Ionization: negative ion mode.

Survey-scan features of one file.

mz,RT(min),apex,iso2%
877.094,1.53,1.1e2,-
259.013,1.53,9.9e1,-
915.022,1.53,9.2e1,-
920.013,1.53,8.9e1,-
999.966,1.53,8.8e1,-
1805.096,1.53,8.3e1,-
274.990,1.53,6.9e1,-
996.975,1.53,6.5e1,-
390.048,1.53,5.8e1,-
598.100,1.53,5.4e1,-
440.258,1.53,4.7e1,-
423.020,1.53,3.7e1,-
1028.987,1.53,3.2e1,-
563.923,1.55,2.3e2,54
561.925,1.55,1.5e2,-
1023.966,1.55,7.9e1,-
924.010,1.55,7.4e1,-
452.038,1.55,6.5e1,-
897.069,1.55,6.3e1,-
439.673,1.55,4.5e1,-
929.005,1.56,2.9e2,58
560.923,1.56,1.6e2,-
557.927,1.56,1.3e2,-
562.922,1.56,1.1e2,-
932.999,1.56,6.4e1,-
493.955,1.56,3.8e1,-
607.971,1.58,2.2e2,-
609.969,1.58,1.1e2,-
128.034,1.62,5.1e1,-
248.941,1.62,3.8e1,-
404.941,1.63,9.7e1,-
286.933,1.63,9.0e1,-
258.892,1.63,4.7e1,-
259.896,1.63,3.3e1,-
402.944,1.65,2.0e2,-
115.003,1.65,1.4e2,-
284.931,1.65,6.5e1,-
242.945,1.65,4.4e1,-
254.896,1.65,3.9e1,-
515.946,1.67,1.1e2,-
445.939,1.67,7.0e1,-
257.892,1.67,4.3e1,-
262.897,1.67,3.0e1,-
500.102,1.68,6.8e1,-
631.175,1.73,4.9e1,-
111.012,1.80,3.3e1,-
763.215,1.82,1.7e2,-
765.219,1.82,4.3e1,-
422.081,1.82,3.6e1,-
598.091,1.84,1.0e2,-
156.893,1.84,3.3e1,-
611.141,1.85,2.1e3,16
667.064,1.85,3.6e2,52
1062.206,1.85,2.3e2,41
117.019,1.85,1.1e2,-
737.026,1.85,7.9e1,-
306.073,1.85,6.5e1,-
741.022,1.85,6.0e1,-
250.945,1.85,3.0e1,-
645.184,1.92,3.8e2,-
450.051,1.94,2.6e3,-
764.217,1.94,4.3e1,-
505.978,1.96,1.5e2,-
577.938,1.96,7.9e1,-
551.981,1.96,6.1e1,-
576.940,1.96,6.0e1,-
571.938,1.96,5.1e1,-
452.053,1.97,1.4e3,10
451.061,1.97,1.3e3,-
647.200,1.97,3.3e2,8
386.059,1.97,2.4e2,-
1098.269,1.97,1.2e2,-
577.929,1.97,1.1e2,-
579.933,1.97,5.5e1,-
483.115,1.97,3.0e1,-
466.052,1.97,2.9e1,-
685.185,2.02,7.1e1,-
569.085,2.02,4.7e1,-
570.080,2.02,4.1e1,-
159.891,2.04,4.2e1,-
645.186,2.06,3.9e2,-
250.939,2.06,2.9e1,-
164.894,2.09,4.3e1,-
479.043,2.18,1.1e2,-
325.107,2.19,4.1e1,-
643.113,2.24,1.1e2,-
161.892,2.24,3.8e1,-
248.936,2.24,3.4e1,-
536.111,2.28,4.4e2,-
464.069,2.33,1.7e3,-
465.074,2.35,1.1e3,-
466.068,2.35,1.1e3,-
591.944,2.35,6.1e1,-
122.969,2.35,5.6e1,-
588.952,2.35,3.4e1,-
221.040,2.43,3.1e1,-
436.034,2.45,3.7e1,-
156.894,2.48,4.3e1,-
686.133,2.50,4.5e1,-
493.024,2.53,1.0e2,-
843.109,2.53,4.9e1,-
534.953,2.53,3.1e1,-
479.037,2.55,2.4e3,-
477.024,2.55,1.9e3,-
464.051,2.55,1.3e3,-
465.045,2.55,8.3e2,-
480.047,2.55,5.9e2,-
481.042,2.55,4.0e2,-
462.036,2.55,3.9e2,-
406.031,2.55,3.2e2,-
845.130,2.55,2.3e2,-
461.030,2.55,2.2e2,-
507.038,2.55,1.7e2,-
466.054,2.55,1.7e2,-
495.035,2.55,1.4e2,-
511.033,2.55,1.2e2,-
159.893,2.59,4.9e1,-
329.088,2.62,1.9e2,-
158.891,2.65,3.3e1,-
248.939,2.72,3.8e1,-
160.892,2.76,5.0e1,-
161.892,2.79,3.5e1,-
555.176,2.81,5.6e1,-
534.013,2.82,1.8e2,-
601.973,2.82,1.2e2,-
728.152,2.96,7.4e1,-
158.894,2.99,3.1e1,-
158.890,3.01,3.3e1,-
306.072,3.03,1.1e3,-
308.073,3.03,1.1e2,-
609.977,3.03,5.5e1,-
122.970,3.04,5.9e1,-
611.146,3.04,3.6e1,-
436.040,3.10,3.3e2,-
323.131,3.11,1.0e3,-
420.045,3.11,4.3e2,-
654.156,3.13,1.0e2,-
160.893,3.13,4.8e1,-
784.150,3.20,1.0e2,-
156.897,3.20,3.3e1,-
985.216,3.32,2.5e3,-
987.213,3.32,9.3e2,-
1041.138,3.32,3.0e2,-
619.990,3.32,2.8e2,-
616.985,3.32,1.8e2,-
613.993,3.32,1.7e2,-
490.091,3.32,1.5e2,-
618.986,3.32,1.5e2,-
615.987,3.32,1.1e2,-
493.893,3.32,3.1e1,-
492.098,3.33,1.4e5,24
492.630,3.33,4.5e3,-
940.167,3.33,2.5e3,35
572.065,3.33,1.9e3,-
428.103,3.33,1.2e3,-
860.210,3.33,9.8e2,-
1489.201,3.33,6.5e2,-
1491.194,3.33,6.4e2,39
498.108,3.33,4.8e1,-
620.983,3.33,3.1e1,-
1444.148,3.35,7.7e2,-
815.159,3.35,6.8e2,-
895.115,3.35,5.9e2,-
527.018,3.35,4.7e2,-
448.578,3.35,4.2e2,-
479.049,3.35,3.7e2,19
448.401,3.35,3.2e2,-
463.054,3.35,2.8e2,-
1024.173,3.35,1.8e2,-
897.116,3.35,1.8e2,-
290.985,3.35,1.7e2,-
259.013,3.35,1.6e2,-
609.122,3.35,1.3e2,-
464.064,3.35,6.9e1,-
447.823,3.35,4.5e1,-
450.052,3.37,6.3e2,-
1399.101,3.37,4.5e2,-
996.090,3.37,2.0e2,-
654.155,3.37,8.3e1,52
576.941,3.37,8.1e1,-
570.939,3.37,7.2e1,-
575.945,3.37,4.8e1,-
449.690,3.37,4.7e1,-
550.016,3.40,4.3e1,-
771.194,3.44,8.8e1,-
551.180,3.44,3.5e1,-
388.073,3.47,2.0e2,-
156.894,3.47,4.2e1,-
160.893,3.49,3.9e1,-
624.144,3.50,6.4e1,-
839.169,3.52,3.1e2,-
753.185,3.52,2.4e2,-
903.101,3.52,8.8e1,-
981.059,3.52,3.9e1,-
755.203,3.54,2.5e4,-
883.082,3.54,3.8e2,-
881.084,3.54,3.3e2,-
880.083,3.54,2.8e2,-
813.120,3.54,2.5e2,-
754.190,3.54,2.0e2,-
855.128,3.54,2.0e2,-
879.088,3.54,1.5e2,-
607.129,3.54,1.4e2,-
809.120,3.54,1.1e2,-
898.092,3.54,7.5e1,-
959.039,3.54,7.5e1,-
819.177,3.54,5.5e1,-
455.097,3.54,4.7e1,-
871.247,3.55,1.0e2,-
164.895,3.59,3.4e1,-
158.892,3.61,3.8e1,-
159.893,3.62,3.7e1,-
581.188,3.64,5.3e1,-
161.893,3.64,3.2e1,-
508.097,3.66,6.2e2,-
775.191,3.71,1.7e3,44
801.173,3.71,7.2e1,-
739.207,3.72,1.1e5,11
1479.425,3.72,2.3e4,15
739.861,3.72,1.7e3,-
802.209,3.72,1.1e3,-
823.179,3.72,8.9e2,-
593.148,3.72,7.1e2,-
885.106,3.72,6.5e2,38
883.105,3.72,5.3e2,-
882.105,3.72,4.4e2,-
739.624,3.72,4.3e2,-
837.181,3.72,3.2e2,-
879.103,3.72,3.1e2,80
755.208,3.72,3.1e2,-
867.096,3.72,3.0e2,47
1607.311,3.72,2.3e2,-
865.095,3.72,2.1e2,-
1535.355,3.72,2.1e2,70
864.095,3.72,1.9e2,-
861.099,3.72,1.6e2,81
737.196,3.72,1.4e2,-
753.202,3.72,7.4e1,-
953.133,3.72,4.3e1,-
795.132,3.74,3.5e2,-
843.137,3.74,3.4e2,-
842.140,3.74,2.9e2,-
838.141,3.74,2.9e2,-
857.145,3.74,2.2e2,-
834.134,3.74,1.7e2,-
223.024,3.74,9.9e1,-
794.127,3.74,6.2e1,-
947.049,3.74,4.9e1,-
946.049,3.74,3.2e1,-
584.206,3.76,5.9e1,-
386.117,3.79,8.5e2,-
325.093,3.79,1.4e2,-
899.112,3.79,6.3e1,-
1181.252,3.79,3.9e1,-
122.970,3.81,7.5e1,-
385.111,3.83,8.8e2,-
551.176,3.83,5.3e2,-
164.894,3.84,3.5e1,-
593.148,3.86,1.4e3,-
231.065,3.86,6.7e2,-
158.893,3.86,3.1e1,-
389.122,3.91,8.0e2,-
551.176,3.91,6.6e2,-
676.050,3.91,4.7e1,-
385.112,3.93,6.5e2,-
696.071,3.93,3.1e1,-
205.049,3.95,1.6e2,-
785.207,3.95,6.0e1,-
609.144,3.96,2.7e4,-
711.072,3.96,8.0e2,-
607.127,3.96,5.5e2,-
681.239,3.96,3.8e2,-
612.162,3.96,3.3e2,-
709.069,3.96,2.9e2,-
753.033,3.96,2.6e2,-
708.063,3.96,2.3e2,-
752.033,3.96,2.1e2,-
757.036,3.96,1.6e2,-
734.024,3.96,1.5e2,-
735.031,3.96,1.5e2,-
613.133,3.96,7.8e1,-
703.044,3.96,5.6e1,-
809.972,3.96,4.7e1,-
641.134,3.96,4.4e1,-
777.036,3.96,3.8e1,-
698.051,3.96,2.9e1,-
667.187,3.98,4.3e2,-
389.121,4.00,5.7e2,-
193.050,4.00,8.6e1,-
650.089,4.00,5.6e1,-
740.209,4.01,2.7e2,-
551.171,4.01,1.7e2,-
250.945,4.03,3.0e1,-
747.248,4.05,1.3e2,-
579.133,4.06,1.8e3,-
678.055,4.06,5.3e1,-
625.139,4.08,9.1e2,-
755.203,4.08,2.8e2,-
709.194,4.10,3.8e2,-
267.085,4.10,3.2e2,-
931.247,4.10,2.9e2,-
161.893,4.12,3.3e1,-
352.102,4.13,3.3e2,-
389.124,4.15,1.8e2,-
667.187,4.15,9.3e1,-
160.893,4.15,4.5e1,-
785.206,4.15,3.1e1,-
551.175,4.17,2.5e2,-
158.893,4.17,3.2e1,-
863.257,4.18,3.7e1,-
651.075,4.22,6.5e1,-
593.736,4.23,2.5e3,-
1187.804,4.23,6.9e2,-
593.529,4.23,5.7e2,-
403.095,4.23,4.5e2,-
404.089,4.23,3.9e2,-
431.098,4.23,1.7e2,-
1223.291,4.23,1.6e2,-
593.149,4.25,8.3e4,-
1187.308,4.25,2.1e4,13
595.170,4.25,3.2e3,-
1781.465,4.25,1.3e3,66
1837.393,4.25,5.3e2,77
447.093,4.25,4.9e2,-
996.247,4.25,2.3e2,29
656.147,4.25,1.6e2,-
1809.420,4.25,1.6e2,-
595.401,4.25,1.4e2,-
1310.200,4.25,1.2e2,-
1511.353,4.25,1.2e2,71
1215.264,4.25,1.2e2,-
594.413,4.25,7.4e1,-
1333.202,4.25,6.8e1,-
1845.414,4.25,6.5e1,-
739.044,4.27,5.2e2,-
737.041,4.27,3.8e2,-
736.045,4.27,3.6e2,-
738.047,4.27,2.9e2,-
735.046,4.27,2.3e2,-
733.045,4.27,2.2e2,-
1834.380,4.27,1.5e2,-
1836.396,4.27,1.5e2,-
646.069,4.27,1.0e2,-
629.133,4.27,7.0e1,-
598.549,4.27,4.0e1,-
677.115,4.29,1.5e3,-
695.078,4.29,7.7e2,32
1243.230,4.29,5.1e2,51
1315.195,4.29,4.9e2,-
1312.191,4.29,3.4e2,102
693.076,4.29,3.4e2,-
1317.197,4.29,2.4e2,-
1241.228,4.29,2.3e2,-
734.059,4.29,1.5e2,-
591.135,4.29,1.3e2,-
720.032,4.29,1.2e2,-
607.130,4.29,1.2e2,-
699.071,4.29,7.9e1,-
688.074,4.29,7.7e1,-
817.011,4.29,7.3e1,-
794.985,4.29,7.3e1,-
700.071,4.29,6.6e1,35
764.039,4.29,6.6e1,-
819.016,4.29,6.0e1,-
1833.371,4.29,5.8e1,-
1219.306,4.29,5.2e1,-
800.998,4.29,4.3e1,-
751.040,4.29,3.3e1,-
1218.326,4.30,6.7e2,-
692.070,4.30,1.6e2,-
767.040,4.30,1.5e2,-
721.037,4.30,1.2e2,-
1271.231,4.30,8.3e1,-
820.008,4.30,4.3e1,-
623.159,4.32,1.5e4,-
777.260,4.32,5.0e1,-
739.207,4.34,7.9e2,11
761.264,4.34,9.4e1,-
609.143,4.37,1.7e3,-
402.088,4.37,5.7e2,-
812.991,4.37,4.0e1,-
581.183,4.39,1.3e2,-
419.131,4.40,3.0e2,-
159.893,4.40,4.1e1,-
161.893,4.42,3.3e1,-
160.891,4.44,5.3e1,-
164.895,4.49,3.2e1,-
563.141,4.51,8.4e1,-
577.153,4.59,1.0e5,-
1155.318,4.59,3.7e4,11
579.173,4.59,3.6e3,3
577.733,4.59,3.2e3,-
1155.818,4.59,1.4e3,-
577.529,4.59,8.9e2,-
723.049,4.59,7.1e2,-
1789.411,4.59,7.1e2,-
431.097,4.59,6.4e2,-
1791.414,4.59,6.0e2,-
721.047,4.59,5.5e2,-
613.138,4.59,4.5e2,-
